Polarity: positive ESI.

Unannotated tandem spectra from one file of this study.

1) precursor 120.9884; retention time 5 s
{54.738|0.02, 78.204|0.02, 84.960|1.00, 102.970|0.05}

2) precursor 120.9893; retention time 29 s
{84.960|1.00, 102.970|0.06}

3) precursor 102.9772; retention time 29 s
{56.965|0.02, 71.952|0.05, 84.960|1.00}

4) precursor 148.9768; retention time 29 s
{68.982|0.17, 72.937|0.03, 84.960|0.09, 85.963|0.07, 86.993|0.38, 90.948|0.06, 101.008|0.04, 104.964|0.11, 105.003|0.60, 105.935|0.03, 114.988|0.12, 119.019|0.27, 122.974|0.04, 123.014|0.12, 123.945|0.02, 132.903|0.06, 132.998|1.00, 137.029|0.06}

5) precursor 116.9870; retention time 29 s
{56.942|0.03, 58.065|0.04, 59.073|0.05, 68.982|0.31, 72.937|0.04, 84.960|0.02, 85.963|0.02, 86.993|0.54, 90.948|0.07, 91.024|0.06, 100.112|0.03, 101.008|0.06, 105.003|1.00, 109.035|0.02}

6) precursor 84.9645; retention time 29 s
{56.965|0.54, 71.952|1.00}

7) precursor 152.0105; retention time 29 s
{70.980|0.02, 84.960|1.00, 88.990|0.03, 102.970|0.06, 116.986|0.07, 134.996|0.07}

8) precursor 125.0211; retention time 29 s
{70.979|0.02, 88.952|1.00, 88.990|0.07, 106.963|0.19, 107.001|0.18, 111.023|0.03}

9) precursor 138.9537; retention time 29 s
{84.960|1.00, 89.076|0.13, 135.635|0.11}

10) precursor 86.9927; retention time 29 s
{68.982|1.00, 69.982|0.04, 86.993|0.64}

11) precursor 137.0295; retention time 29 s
{68.983|0.47, 101.007|1.00}

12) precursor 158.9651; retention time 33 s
{90.977|1.00, 91.980|0.89, 92.981|0.16}
